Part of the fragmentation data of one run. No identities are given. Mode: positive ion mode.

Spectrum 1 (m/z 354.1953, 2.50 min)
20-100%	120.082; 175.118; 210.125; 322.188; 348.193
5-20%	112.088; 157.095; 158.096; 162.120; 193.145; 217.137; 237.144; 254.163; 323.197

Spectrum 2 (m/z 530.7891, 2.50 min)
20-100%	157.110; 530.790
5-20%	175.119; 185.130; 254.920; 302.157; 377.227; 386.177; 404.710; 453.220; 513.771; 522.774; 523.276; 528.312

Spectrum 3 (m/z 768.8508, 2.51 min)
20-100%	768.850
5-20%	187.071; 331.130; 445.244; 460.165; 574.296; 645.333; 646.337; 758.411
0-5%	175.120; 274.100; 424.143; 632.222; 759.414

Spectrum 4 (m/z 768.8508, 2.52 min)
20-100%	768.849
5-20%	187.070; 242.076; 445.253; 446.259; 460.169; 574.291; 633.232; 645.340; 646.337; 758.411
0-5%	175.117; 676.329; 766.793

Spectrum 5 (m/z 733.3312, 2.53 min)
20-100%	136.078; 182.081; 239.106; 259.098; 445.252; 574.292; 645.335; 733.325
5-20%	185.060; 337.153; 497.204; 632.296; 715.757; 716.233

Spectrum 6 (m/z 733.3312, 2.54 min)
20-100%	136.076; 182.081; 239.103; 240.109; 440.177; 645.344; 733.329
5-20%	87.059; 165.053; 185.060; 187.069; 353.144; 382.169; 712.354

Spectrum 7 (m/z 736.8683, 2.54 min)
20-100%	136.076; 137.080; 182.081; 183.086; 239.100; 240.134; 296.126; 371.119; 574.287; 645.330; 733.331; 733.837; 734.345; 735.361

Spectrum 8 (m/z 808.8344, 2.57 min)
20-100%	808.828
5-20%	175.120; 313.120; 445.246; 446.254; 574.313; 645.335; 646.346; 758.414; 760.340
0-5%	214.083; 256.093; 712.184; 760.839

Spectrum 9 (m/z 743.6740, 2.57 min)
20-100%	497.198; 737.994; 743.674
5-20%	240.133; 337.149; 338.162; 382.174; 578.800; 654.299; 681.360; 681.841; 704.990; 732.325; 737.665

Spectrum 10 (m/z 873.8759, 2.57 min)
20-100%	527.260; 873.876
5-20%	157.098; 294.077; 383.176; 549.215; 585.209; 613.274; 666.329; 674.328; 675.339; 741.264; 741.810; 769.718

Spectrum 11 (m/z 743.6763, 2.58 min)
20-100%	504.771; 743.676
5-20%	107.020; 158.961; 240.132; 245.074; 354.180; 480.174; 578.311; 637.802; 644.016; 738.003; 738.344; 740.293

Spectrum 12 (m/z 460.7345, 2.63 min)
20-100%	263.138
5-20%	112.087; 120.080; 157.105; 195.113; 254.156; 264.138; 320.674; 330.176; 350.173; 369.186; 378.200; 452.736; 460.740

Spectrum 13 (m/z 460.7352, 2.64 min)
20-100%	263.138; 350.171; 460.742
5-20%	157.110; 171.075; 185.091; 217.136; 264.141; 351.180; 355.192; 378.195; 378.702; 438.240; 451.729

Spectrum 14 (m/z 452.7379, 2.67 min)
20-100%	263.140
5-20%	264.142; 321.671; 350.171; 361.187; 370.199; 408.235; 443.734; 452.742
0-5%	237.138; 254.162; 307.673; 312.665; 444.236

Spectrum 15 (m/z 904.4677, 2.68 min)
20-100%	375.168; 904.469
5-20%	242.229; 358.154; 532.242; 568.881; 707.785; 751.669; 829.391; 832.096; 839.957; 861.627; 888.452; 900.233

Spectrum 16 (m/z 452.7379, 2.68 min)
20-100%	263.140
5-20%	264.142; 321.672; 322.176; 350.173; 361.190; 370.197; 370.696; 452.738
0-5%	120.079; 254.160; 347.691; 361.696; 443.737

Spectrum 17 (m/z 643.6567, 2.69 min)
20-100%	173.128; 174.131; 201.120; 252.104; 258.947; 263.844; 272.152; 276.919; 334.166; 488.149; 541.089; 561.777; 617.751; 643.651

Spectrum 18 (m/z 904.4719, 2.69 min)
20-100%	904.463
5-20%	544.687; 683.861; 691.086; 701.636; 729.332; 818.135; 835.097; 863.443; 878.594; 883.181; 885.564; 886.087; 887.417

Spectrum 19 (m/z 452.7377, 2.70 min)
20-100%	263.138; 452.734
5-20%	185.091; 254.165; 264.141; 312.666; 321.670; 347.197; 350.170; 361.696; 370.201; 444.236
0-5%	356.204; 408.230

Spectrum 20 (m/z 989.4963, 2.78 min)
20-100%	190.085; 368.100; 791.290; 801.947; 925.217; 985.735; 989.489
5-20%	176.038; 201.011; 369.111; 770.794; 843.859; 861.373; 886.439

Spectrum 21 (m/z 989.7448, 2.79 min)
20-100%	310.136; 989.741
5-20%	190.083; 190.147; 335.163; 368.100; 369.102; 726.896; 812.755; 827.447; 828.920; 879.869; 923.939; 924.974

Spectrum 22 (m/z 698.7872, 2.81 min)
20-100%	120.079; 177.089; 235.101; 240.129; 611.257; 644.008; 690.284
5-20%	121.087; 178.092; 324.158; 521.049; 654.263; 680.761; 696.320

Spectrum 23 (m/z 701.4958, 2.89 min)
20-100%	644.009; 645.018
5-20%	120.085; 399.081; 399.227; 408.958; 479.082; 496.804; 565.569; 603.882; 615.024; 642.834; 674.825; 701.489

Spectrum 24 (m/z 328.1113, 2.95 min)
20-100%	280.106; 328.112
5-20%	119.092; 120.082; 135.000; 150.089; 168.103; 182.044; 206.989; 265.086; 269.122; 294.131; 295.141; 312.069

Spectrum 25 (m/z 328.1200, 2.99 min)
20-100%	165.008; 165.024; 196.999; 223.108; 236.083; 255.113; 277.181; 280.106; 283.086; 303.180; 304.083; 312.069; 314.086; 326.159

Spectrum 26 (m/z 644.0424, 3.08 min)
20-100%	120.071; 200.108; 280.923; 299.102; 380.180; 391.883; 412.296; 462.966; 472.745; 518.761; 521.901; 526.125; 542.884; 549.781

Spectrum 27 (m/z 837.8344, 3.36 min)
20-100%	187.145; 215.140; 328.224; 343.206; 344.213; 427.288; 703.430; 837.832
5-20%	185.163; 228.130; 257.115; 277.121; 329.233; 399.292

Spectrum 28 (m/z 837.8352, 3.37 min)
20-100%	187.145; 215.139; 328.220; 343.210; 837.825
5-20%	254.157; 344.226; 358.216; 376.188; 427.298; 604.319; 703.409; 782.406; 793.225

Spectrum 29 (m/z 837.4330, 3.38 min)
20-100%	187.145; 215.139; 328.225; 343.210
5-20%	219.151; 245.131; 277.125; 325.201; 329.231; 344.213; 358.208; 427.290; 795.228; 837.435

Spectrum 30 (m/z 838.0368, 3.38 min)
20-100%	187.146; 328.224; 343.208; 344.210
5-20%	215.141; 216.143; 217.131; 245.128; 272.176; 427.285; 716.386; 814.414; 830.755; 838.046

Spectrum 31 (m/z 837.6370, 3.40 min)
20-100%	187.145; 215.139; 328.221; 343.208
5-20%	143.120; 213.158; 245.130; 247.148; 272.173; 344.207; 376.182; 427.293; 588.339; 703.410

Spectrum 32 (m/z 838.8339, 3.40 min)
20-100%	187.141; 215.139; 328.224; 343.206
5-20%	86.099; 217.134; 233.167; 254.163; 272.169; 344.215; 356.193; 376.178; 427.287; 793.402

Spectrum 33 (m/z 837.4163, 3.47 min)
20-100%	187.143; 215.139; 328.229; 343.208; 344.211
5-20%	120.080; 129.108; 254.166; 272.173; 427.289; 535.537; 795.392; 795.871; 796.438

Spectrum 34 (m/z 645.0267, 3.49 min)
20-100%	141.129; 216.859; 218.928; 310.207; 313.164; 399.297; 414.301; 431.320; 441.964; 500.093; 547.255; 588.009; 601.034; 645.022

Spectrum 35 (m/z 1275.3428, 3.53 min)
20-100%	366.136; 575.297; 659.540; 733.384; 880.740; 1120.589; 1126.905; 1198.001; 1199.656; 1209.551; 1239.699; 1253.209; 1263.007; 1266.759

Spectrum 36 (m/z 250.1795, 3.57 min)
20-100%	82.031; 167.067; 206.127; 210.937; 218.046

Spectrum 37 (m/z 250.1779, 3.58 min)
20-100%	250.178
5-20%	134.903

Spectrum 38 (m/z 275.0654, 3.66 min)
20-100%	275.065
5-20%	256.267
0-5%	102.090; 257.260; 271.905

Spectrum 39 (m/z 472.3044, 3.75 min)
20-100%	199.075; 258.942; 260.002; 291.022; 298.942; 393.995; 395.229; 403.026; 414.122; 416.318; 431.246; 433.501; 435.939; 454.290

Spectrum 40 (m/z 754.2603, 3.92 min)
20-100%	299.135; 450.108; 468.116; 584.266; 585.266
5-20%	198.966; 286.130; 436.855; 451.101; 452.112; 477.229; 593.557; 736.241; 738.243

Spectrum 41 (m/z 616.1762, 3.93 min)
20-100%	271.173; 299.144; 455.994; 477.988; 498.152; 557.160; 576.094; 616.178
5-20%	288.933; 413.841; 418.207; 441.012; 475.992; 558.159

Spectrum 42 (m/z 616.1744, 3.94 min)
20-100%	557.152; 616.177
5-20%	80.952; 229.922; 293.210; 305.959; 313.164; 329.037; 331.050; 373.934; 455.987; 498.148; 500.153; 575.063

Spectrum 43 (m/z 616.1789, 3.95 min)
20-100%	616.179
5-20%	167.972; 285.952; 290.007; 349.980; 366.901; 416.137; 455.974; 477.992; 498.164; 523.978; 557.160; 613.419; 614.192

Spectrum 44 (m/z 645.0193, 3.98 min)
20-100%	118.990; 172.096; 199.020; 206.122; 216.055; 296.907; 314.942; 333.985; 410.958; 442.910; 499.138; 526.726; 552.986; 645.012

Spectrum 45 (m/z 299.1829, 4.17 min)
20-100%	299.186
5-20%	121.101; 248.244; 282.181
0-5%	137.129; 185.984; 195.137; 206.897; 253.177; 263.234

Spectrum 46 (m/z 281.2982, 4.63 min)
20-100%	83.024; 121.064; 161.058; 210.876; 235.164; 242.869

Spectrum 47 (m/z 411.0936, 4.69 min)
20-100%	411.094
5-20%	194.944; 207.009; 219.080; 223.162; 271.045; 312.279; 344.769; 345.235; 349.306; 351.929; 355.274; 364.284; 376.009

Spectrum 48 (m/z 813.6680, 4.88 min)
20-100%	184.073
5-20%	120.094; 164.005; 343.219; 415.972; 435.308; 437.123; 469.171; 469.298; 547.347; 559.214; 689.697; 797.040; 810.591

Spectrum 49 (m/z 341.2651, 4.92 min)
20-100%	341.262
5-20%	171.145; 201.893; 273.829; 279.229; 310.172; 325.248; 325.280; 339.353

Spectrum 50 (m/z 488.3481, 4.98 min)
20-100%	133.102; 228.026; 273.234; 355.232; 361.203; 363.254; 395.327; 417.169; 431.287; 467.376; 473.362; 485.329; 486.326; 488.343

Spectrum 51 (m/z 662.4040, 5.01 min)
20-100%	414.305; 415.302
5-20%	121.011; 148.118; 177.129; 297.220; 305.141; 372.188; 379.147; 391.253; 432.305; 432.333; 600.923; 627.224

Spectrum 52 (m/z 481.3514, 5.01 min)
20-100%	339.254; 430.338; 479.378; 481.355
5-20%	217.156; 289.251; 320.010; 387.323; 412.878; 421.992; 423.327; 429.324; 465.355; 467.356

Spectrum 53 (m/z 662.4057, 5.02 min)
20-100%	414.299; 415.305
5-20%	158.086; 175.148; 202.163; 205.154; 252.162; 258.817; 362.237; 369.278; 432.225; 484.036; 644.401; 659.582

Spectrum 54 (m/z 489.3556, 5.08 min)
20-100%	473.365; 487.341; 489.351
5-20%	153.131; 171.138; 172.148; 173.117; 185.137; 249.226; 281.244; 371.253; 374.981; 475.395; 487.117

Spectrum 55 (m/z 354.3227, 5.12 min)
20-100%	313.295; 331.304; 332.308; 354.319
5-20%	75.029; 77.009; 80.951; 81.068; 138.141; 147.087; 263.243; 295.292; 303.274; 314.296

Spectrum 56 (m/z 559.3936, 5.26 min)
20-100%	557.387; 559.392
5-20%	335.215; 337.247; 339.246; 361.231; 419.316; 431.220; 444.289; 450.261; 459.443; 478.271; 479.260; 541.391

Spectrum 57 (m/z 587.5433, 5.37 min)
20-100%	587.549
5-20%	82.947; 238.103; 283.135; 296.058; 368.064; 399.228; 465.120; 505.288; 528.332; 543.466; 555.440; 568.399; 585.332

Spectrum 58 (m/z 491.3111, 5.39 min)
20-100%	475.376; 489.354
5-20%	140.909; 161.129; 173.012; 179.102; 209.117; 211.072; 223.163; 236.253; 268.141; 303.230; 327.241; 361.218

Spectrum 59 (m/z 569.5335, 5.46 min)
20-100%	569.534
5-20%	137.132; 282.279; 310.315; 311.312; 327.334; 328.343; 331.297; 375.358; 407.315; 532.299; 535.336; 551.533; 566.419

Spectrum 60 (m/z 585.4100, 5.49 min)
20-100%	299.138; 361.233; 549.265; 583.391; 585.412
5-20%	119.086; 283.260; 412.448; 418.308; 422.305; 444.152; 530.263; 549.454; 565.375

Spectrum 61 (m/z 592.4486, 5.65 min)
20-100%	185.118; 247.242; 277.214; 279.226; 303.229; 390.354; 395.860; 435.343; 557.450; 559.466; 575.456; 577.507; 589.447; 592.451

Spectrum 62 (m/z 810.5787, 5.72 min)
20-100%	184.074
5-20%	125.003; 185.075
0-5%	104.110; 186.075; 258.853; 272.976; 333.281; 385.337; 578.477; 579.456; 749.334; 749.839; 771.135

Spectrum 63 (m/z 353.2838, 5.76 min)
20-100%	131.091; 331.306
5-20%	75.028; 107.051; 110.032; 141.106; 184.988; 186.098; 186.862; 265.143; 312.328; 314.281; 332.312; 351.164

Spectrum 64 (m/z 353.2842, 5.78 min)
20-100%	313.295; 331.308; 353.284
5-20%	77.049; 83.087; 95.017; 131.090; 149.096; 181.081; 195.126; 245.119; 245.232; 266.144; 332.320

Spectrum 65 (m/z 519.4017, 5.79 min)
20-100%	239.162; 519.401
5-20%	240.167; 303.231; 517.386
0-5%	237.146; 257.167; 293.209; 304.234; 321.239; 377.271; 503.406

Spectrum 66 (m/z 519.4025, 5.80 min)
20-100%	239.164; 519.399
5-20%	240.167; 303.237; 305.243; 363.330; 467.398; 504.437; 505.423; 517.378
0-5%	197.164; 211.071; 382.281; 487.434

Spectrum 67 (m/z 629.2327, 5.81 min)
20-100%	331.104; 332.106; 343.107; 629.233
5-20%	155.018; 252.120; 296.300; 299.038; 333.106; 356.077; 371.100; 416.704; 586.254; 627.285

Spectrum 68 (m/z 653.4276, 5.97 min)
20-100%	373.191; 375.183; 389.181; 391.201; 392.200; 393.194; 394.198; 653.433
5-20%	269.077; 273.066; 324.207; 371.177; 374.136; 479.232

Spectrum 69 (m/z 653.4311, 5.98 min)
20-100%	373.188; 391.194; 393.193
5-20%	157.954; 285.813; 305.084; 312.759; 374.212; 375.183; 392.203; 427.279; 480.898; 610.219; 651.469

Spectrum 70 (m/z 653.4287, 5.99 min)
20-100%	391.198; 393.199; 653.428
5-20%	201.021; 203.177; 272.081; 279.241; 283.261; 381.260; 392.195; 395.190; 424.842; 609.304; 619.431

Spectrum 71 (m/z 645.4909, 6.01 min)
20-100%	642.472; 645.491
5-20%	137.009; 286.761; 309.867; 330.162; 389.351; 393.311; 452.893; 502.832; 521.315; 521.682; 606.568; 643.469

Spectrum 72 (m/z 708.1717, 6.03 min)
20-100%	216.939; 225.070; 371.119; 432.089; 437.207; 663.417; 705.476; 708.171
5-20%	427.226; 487.304; 525.438; 653.154; 684.992; 687.019

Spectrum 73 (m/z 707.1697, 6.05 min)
20-100%	707.170
5-20%	373.096
0-5%	223.067; 225.074; 256.818; 299.056; 299.089; 359.041; 373.032; 374.096; 430.101; 432.092; 559.507; 569.372

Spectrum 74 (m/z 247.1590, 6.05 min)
20-100%	124.089
5-20%	148.087; 165.115; 223.001
0-5%	125.091; 189.114; 199.972

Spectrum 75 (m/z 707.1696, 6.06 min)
20-100%	707.170
5-20%	223.065; 371.102
0-5%	151.044; 355.071; 356.070; 358.064; 372.113; 401.817; 432.078; 446.126; 447.120; 521.130; 705.507

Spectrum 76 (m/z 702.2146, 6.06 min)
20-100%	223.065; 267.001; 285.011; 297.077; 299.062; 341.020; 355.070; 356.076; 357.065; 359.032; 371.102; 372.104; 429.086; 445.122

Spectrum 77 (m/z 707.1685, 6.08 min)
20-100%	707.169
5-20%	357.064
0-5%	131.084; 227.043; 342.770; 344.786; 358.067; 359.025; 371.106; 448.100; 542.163; 572.674; 704.468; 704.519

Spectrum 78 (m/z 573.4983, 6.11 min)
20-100%	571.412; 573.491
5-20%	117.960; 287.118; 295.043; 388.143; 390.980; 400.733; 513.569; 514.460; 517.461; 522.408; 559.479; 570.504

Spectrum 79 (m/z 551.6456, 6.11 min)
20-100%	209.991; 217.084; 256.834; 259.711; 295.282; 304.130; 333.031; 499.429; 499.464; 517.463; 534.431; 535.481; 549.394; 549.464

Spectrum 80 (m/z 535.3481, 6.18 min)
20-100%	282.279; 299.306
5-20%	281.293; 283.281; 300.311
0-5%	76.009; 80.949; 297.152; 301.320; 400.738; 499.363; 499.398; 533.455

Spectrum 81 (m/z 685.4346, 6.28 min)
20-100%	685.438
0-5%	198.863; 271.198; 290.798; 308.141; 319.876; 336.810; 436.748; 447.394; 608.380; 619.523; 621.769; 642.232; 683.488

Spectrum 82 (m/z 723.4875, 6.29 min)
20-100%	685.437
5-20%	663.453; 686.443
0-5%	173.998; 226.019; 259.133; 441.296; 464.880; 495.254; 551.328; 552.331; 607.395; 665.467; 687.432

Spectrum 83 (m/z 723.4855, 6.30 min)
20-100%	685.438; 686.435
5-20%	495.262; 551.330; 607.390; 663.455; 664.451
0-5%	161.138; 278.816; 356.067; 664.390; 687.434; 687.563; 721.494

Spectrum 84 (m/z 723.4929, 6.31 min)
20-100%	663.455; 685.437; 686.439
5-20%	551.331; 607.393; 664.461; 665.467
0-5%	495.273; 553.336; 666.464; 687.448

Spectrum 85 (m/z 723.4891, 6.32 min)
20-100%	663.455; 685.434; 686.441
5-20%	495.269; 551.324; 607.391; 664.459
0-5%	439.203; 608.385; 665.477; 687.443

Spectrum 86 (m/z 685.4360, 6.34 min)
20-100%	685.437
0-5%	685.584

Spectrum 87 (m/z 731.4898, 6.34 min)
20-100%	686.439; 687.445; 688.443
5-20%	147.117; 184.892; 187.001; 208.891; 244.840; 283.842; 295.988; 663.452; 687.375; 687.675; 729.500

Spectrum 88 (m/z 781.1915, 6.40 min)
20-100%	781.192
5-20%	124.083; 184.073; 223.062; 298.080; 299.063; 301.054; 355.068; 356.068; 371.103; 430.095; 431.085; 445.126
0-5%	343.016

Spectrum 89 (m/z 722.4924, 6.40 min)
20-100%	685.434; 686.440
5-20%	495.263; 551.328; 607.393; 663.456; 664.456
0-5%	496.288; 552.337; 608.398; 609.405; 665.465; 685.266; 687.448

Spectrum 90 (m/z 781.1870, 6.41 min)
20-100%	781.189
5-20%	184.072; 298.087; 299.059; 371.103; 431.091
0-5%	124.088; 223.067; 224.067; 300.064; 355.072; 446.131; 447.112; 505.102

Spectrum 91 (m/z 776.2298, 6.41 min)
20-100%	281.050; 285.005; 297.083; 299.064; 355.069; 359.030; 371.102; 373.099; 429.089
5-20%	225.041; 356.067; 445.117; 447.116; 503.107

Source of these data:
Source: Homo sapiens
MS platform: maXis
Preparation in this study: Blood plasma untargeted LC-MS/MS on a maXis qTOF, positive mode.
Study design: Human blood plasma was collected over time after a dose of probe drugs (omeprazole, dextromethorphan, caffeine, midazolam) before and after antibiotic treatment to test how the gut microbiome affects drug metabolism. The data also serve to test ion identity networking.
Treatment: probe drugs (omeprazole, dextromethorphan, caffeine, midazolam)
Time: 300 min after dosing
Method: LC-MS/MS positive mode maXis
Clinical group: after antibiotics
Material: blood plasma
Title: INN - Drug Metabolism Blood
MassIVE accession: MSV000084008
